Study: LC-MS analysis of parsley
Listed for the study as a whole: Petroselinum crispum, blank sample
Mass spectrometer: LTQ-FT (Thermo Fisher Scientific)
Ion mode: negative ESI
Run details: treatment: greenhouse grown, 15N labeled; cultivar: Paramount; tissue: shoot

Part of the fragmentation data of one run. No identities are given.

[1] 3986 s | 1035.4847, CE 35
-----
309.1560 (999)
473.3487 (186)
545.6277 (320)
605.0253 (368)
723.5122 (116)
758.9685 (206)
761.1920 (89)
779.4893 (125)
822.5031 (124)
839.3726 (130)
872.9844 (143)
885.8239 (215)
950.3978 (283)
955.4562 (152)
973.6047 (71)
1005.2294 (160)
1017.1378 (576)
1017.7610 (667)
-----

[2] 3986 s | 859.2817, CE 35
-----
727.2168 (999)
-----

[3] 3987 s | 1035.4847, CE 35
-----
291.0167 (155)
307.9436 (419)
308.9807 (546)
902.3143 (314)
958.1340 (171)
973.8967 (499)
982.4387 (773)
992.2375 (714)
1000.0084 (183)
1017.8112 (999)
1019.0320 (298)
-----

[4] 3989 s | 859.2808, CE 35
-----
727.1376 (999)
-----

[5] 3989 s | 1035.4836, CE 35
-----
309.1671 (239)
544.9792 (494)
587.3550 (276)
689.3481 (225)
721.2172 (119)
723.8750 (303)
759.6145 (181)
765.2517 (206)
905.5249 (120)
946.5090 (132)
947.5660 (95)
949.9180 (183)
973.4517 (168)
975.2349 (108)
993.7399 (168)
999.3313 (132)
1017.3354 (999)
-----

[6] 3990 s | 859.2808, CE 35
-----
727.3017 (186)
728.1920 (999)
-----

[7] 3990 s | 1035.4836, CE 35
-----
308.2909 (683)
309.2496 (482)
310.1656 (282)
587.5725 (668)
660.4483 (282)
693.2197 (229)
803.1686 (456)
991.3085 (534)
1018.2440 (999)
-----

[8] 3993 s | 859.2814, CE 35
-----
727.1745 (999)
-----

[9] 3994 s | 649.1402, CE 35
-----
605.2135 (999)
631.3844 (42)
-----

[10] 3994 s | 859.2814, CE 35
-----
727.6476 (490)
728.2924 (999)
-----

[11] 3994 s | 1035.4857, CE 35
-----
640.2793 (999)
882.8790 (300)
904.4894 (326)
999.3755 (207)
1000.5918 (862)
1018.2395 (589)
-----

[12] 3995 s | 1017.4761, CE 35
-----
291.3334 (54)
292.9936 (49)
309.2137 (999)
310.2797 (404)
311.2738 (320)
523.3948 (74)
652.8078 (83)
671.9987 (146)
707.1885 (118)
761.0591 (143)
777.2392 (59)
839.5820 (171)
843.8822 (73)
845.4741 (58)
887.4115 (78)
889.2041 (129)
931.8602 (78)
957.3350 (207)
987.4331 (88)
988.7216 (93)
1001.1487 (373)
-----

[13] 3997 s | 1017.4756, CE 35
-----
308.2592 (146)
309.0790 (999)
955.3943 (124)
973.4232 (41)
999.1653 (152)
-----

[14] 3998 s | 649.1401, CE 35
-----
605.1719 (999)
-----

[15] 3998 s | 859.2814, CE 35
-----
727.5237 (272)
728.2914 (999)
-----

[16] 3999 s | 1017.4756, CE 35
-----
292.9546 (79)
309.1060 (999)
310.1590 (216)
311.0844 (802)
366.2421 (452)
571.3910 (137)
578.3167 (123)
641.3712 (149)
678.9675 (137)
743.1771 (186)
789.1169 (221)
842.8906 (108)
888.6771 (84)
889.4493 (244)
957.3545 (215)
973.7371 (71)
975.4863 (159)
994.5260 (93)
1001.2549 (954)
-----

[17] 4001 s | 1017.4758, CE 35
-----
291.1095 (48)
309.2298 (999)
955.5867 (158)
999.2856 (280)
-----

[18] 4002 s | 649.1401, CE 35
-----
397.3259 (89)
398.2272 (41)
604.7074 (56)
605.3368 (999)
631.4969 (62)
-----

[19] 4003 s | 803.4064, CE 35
-----
397.2281 (100)
415.3102 (59)
591.1470 (78)
609.0939 (105)
743.3495 (209)
743.9652 (64)
757.4199 (60)
785.4792 (999)
-----

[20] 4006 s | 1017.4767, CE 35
-----
309.0761 (999)
688.9188 (50)
768.8993 (68)
933.5896 (47)
955.4062 (177)
999.1252 (279)
-----

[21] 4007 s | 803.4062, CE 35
-----
591.2167 (80)
609.1557 (68)
742.9174 (44)
743.5609 (149)
785.4443 (999)
-----

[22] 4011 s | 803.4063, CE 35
-----
591.1971 (90)
609.0829 (48)
743.6314 (82)
785.3942 (999)
-----

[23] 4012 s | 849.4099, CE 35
-----
249.1428 (374)
503.6115 (349)
593.3910 (724)
606.5714 (999)
631.5279 (942)
667.0901 (419)
701.2468 (642)
705.2458 (571)
785.1046 (496)
788.8228 (881)
789.7184 (224)
806.0630 (591)
812.8933 (877)
817.1865 (375)
-----

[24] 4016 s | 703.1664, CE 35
-----
659.1231 (999)
-----

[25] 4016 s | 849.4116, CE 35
-----
311.2473 (196)
403.2325 (179)
479.4336 (500)
506.9901 (213)
539.3212 (195)
553.0363 (228)
574.1766 (440)
608.3057 (163)
643.4339 (277)
689.7281 (535)
757.1268 (195)
760.4724 (211)
762.7142 (227)
773.6324 (174)
775.6074 (163)
778.7233 (453)
802.7805 (130)
803.8986 (876)
805.0780 (999)
811.0453 (325)
813.1461 (483)
816.9026 (489)
830.8141 (260)
-----

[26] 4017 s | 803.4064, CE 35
-----
591.2980 (55)
592.2710 (82)
610.3774 (51)
743.3521 (167)
744.5427 (107)
760.3733 (60)
786.4596 (999)
-----

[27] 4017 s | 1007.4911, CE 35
-----
309.1172 (999)
333.1733 (56)
379.0916 (92)
443.3069 (50)
544.8640 (47)
606.1027 (50)
607.1412 (144)
657.1696 (227)
785.0714 (60)
794.6737 (142)
933.0023 (83)
935.0962 (114)
961.0076 (199)
962.9631 (58)
989.1167 (260)
-----

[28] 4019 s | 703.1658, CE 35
-----
659.2082 (999)
-----

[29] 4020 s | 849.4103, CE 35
-----
268.8958 (441)
387.0812 (380)
391.4839 (302)
509.5734 (120)
555.5324 (196)
593.3200 (188)
622.9059 (188)
641.3618 (120)
654.9733 (219)
680.9964 (232)
716.8158 (110)
725.1510 (160)
758.9412 (180)
762.4345 (792)
763.6608 (759)
773.0513 (109)
803.4533 (209)
805.2073 (999)
805.9357 (100)
807.6711 (167)
827.8413 (247)
831.3489 (277)
-----

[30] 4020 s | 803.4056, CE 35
-----
591.3743 (84)
743.4479 (270)
744.4113 (200)
758.6025 (51)
785.5745 (96)
786.3859 (999)
-----

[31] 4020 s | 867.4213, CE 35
-----
276.8879 (293)
281.9790 (550)
417.1009 (695)
471.2851 (262)
545.3488 (787)
547.4688 (244)
563.4846 (483)
571.3670 (525)
692.0390 (412)
703.2772 (522)
731.5654 (494)
779.3049 (586)
785.5582 (430)
793.2678 (999)
799.2396 (298)
807.3358 (537)
823.7397 (374)
835.3563 (340)
835.9916 (325)
849.4880 (864)
-----

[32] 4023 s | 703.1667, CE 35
-----
659.1160 (999)
-----

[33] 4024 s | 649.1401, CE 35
-----
487.4193 (41)
605.2636 (999)
617.1018 (108)
-----

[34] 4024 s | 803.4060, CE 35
-----
592.0116 (73)
610.2387 (52)
743.4929 (204)
744.4777 (92)
758.3937 (61)
786.3263 (999)
-----

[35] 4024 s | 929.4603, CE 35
-----
309.1584 (176)
327.3058 (462)
545.3057 (284)
563.3385 (154)
589.2420 (76)
607.6274 (40)
651.4193 (42)
677.4084 (65)
695.4149 (66)
713.3765 (42)
797.2643 (111)
823.3744 (687)
841.4163 (999)
867.4364 (108)
885.4354 (255)
910.8655 (92)
911.4700 (846)
-----

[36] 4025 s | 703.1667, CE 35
-----
659.5843 (500)
660.2966 (999)
-----

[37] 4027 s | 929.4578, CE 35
-----
309.2200 (177)
327.2008 (480)
353.1968 (53)
527.2080 (43)
545.2928 (285)
563.2769 (147)
589.3073 (73)
677.1846 (61)
695.3715 (65)
797.4886 (94)
823.3269 (666)
841.3222 (999)
867.4676 (91)
885.3668 (279)
911.4512 (915)
-----

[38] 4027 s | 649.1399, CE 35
-----
605.1758 (999)
617.2097 (68)
-----

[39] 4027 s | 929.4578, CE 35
-----
309.2669 (67)
310.2607 (49)
327.2655 (317)
328.3130 (65)
545.3340 (129)
546.3937 (154)
563.4053 (40)
651.4351 (43)
678.4016 (43)
695.7108 (54)
714.4291 (54)
780.3239 (73)
798.4341 (198)
824.2679 (573)
841.8061 (248)
842.4919 (849)
868.4382 (63)
886.4349 (201)
912.4330 (999)
-----

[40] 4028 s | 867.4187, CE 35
-----
469.4391 (223)
616.8566 (56)
636.9744 (67)
696.6218 (61)
705.3224 (87)
728.3242 (56)
745.5472 (44)
779.5499 (64)
789.4506 (94)
793.5032 (47)
807.4776 (999)
822.8937 (201)
823.6221 (85)
837.1556 (97)
844.8734 (286)
849.2079 (293)
-----

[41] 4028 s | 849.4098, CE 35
-----
418.2531 (216)
494.4335 (431)
508.0406 (503)
593.9480 (242)
605.1837 (539)
622.6543 (485)
672.3268 (539)
675.4699 (323)
704.7910 (564)
715.0562 (858)
764.3099 (616)
787.5898 (999)
789.8066 (502)
804.1409 (652)
806.2329 (997)
814.2069 (798)
827.8196 (323)
829.9136 (296)
832.1068 (909)
-----

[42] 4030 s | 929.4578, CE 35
-----
309.2350 (113)
327.2032 (471)
545.3757 (210)
563.2810 (114)
589.3179 (58)
677.2673 (47)
797.5250 (66)
823.4031 (545)
841.3547 (999)
867.4956 (76)
885.3782 (237)
911.3521 (726)
-----

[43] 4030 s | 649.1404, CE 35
-----
605.1718 (999)
616.7181 (66)
-----

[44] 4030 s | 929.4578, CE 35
-----
293.3192 (53)
309.2263 (92)
310.2399 (43)
327.2360 (268)
328.3063 (105)
545.3474 (121)
546.3659 (191)
590.4132 (104)
652.1675 (56)
798.4396 (69)
823.6341 (98)
824.4895 (543)
841.6265 (89)
842.4326 (933)
886.4785 (239)
912.3212 (999)
-----

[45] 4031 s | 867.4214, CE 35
-----
386.9921 (98)
533.1951 (135)
537.3839 (68)
557.3296 (46)
613.0558 (111)
637.4604 (59)
689.1529 (46)
715.1493 (43)
727.4114 (43)
741.3741 (59)
768.9411 (63)
807.3661 (999)
808.3920 (46)
813.2440 (109)
823.5799 (222)
824.5424 (98)
831.7702 (272)
839.4202 (59)
845.0324 (43)
849.5449 (370)
-----

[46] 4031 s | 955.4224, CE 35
-----
775.4921 (104)
807.4946 (254)
834.8329 (48)
835.4763 (340)
865.4257 (52)
867.3979 (999)
877.5441 (52)
893.4361 (152)
895.3615 (494)
-----

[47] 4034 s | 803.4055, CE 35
-----
591.1551 (74)
609.3123 (53)
743.3671 (69)
785.3434 (999)
-----

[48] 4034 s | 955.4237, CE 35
-----
775.4991 (76)
807.3106 (230)
833.3924 (58)
835.4276 (403)
865.4277 (53)
867.3624 (999)
877.5492 (51)
893.4745 (193)
895.2889 (470)
937.5036 (51)
-----

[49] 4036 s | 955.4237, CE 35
-----
776.5101 (64)
807.7472 (59)
808.4326 (233)
834.4686 (60)
835.5920 (95)
836.3873 (396)
866.2721 (47)
867.3669 (212)
868.4224 (999)
894.3529 (164)
895.9061 (191)
896.5311 (330)
-----

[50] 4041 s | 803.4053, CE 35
-----
397.0493 (45)
591.1445 (86)
609.2241 (45)
743.4615 (76)
785.3555 (999)
-----

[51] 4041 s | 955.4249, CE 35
-----
775.5248 (88)
807.4547 (249)
833.3761 (65)
835.4357 (419)
865.4000 (62)
867.3434 (999)
868.4860 (42)
877.4243 (53)
893.4225 (155)
895.3284 (490)
937.3606 (57)
-----
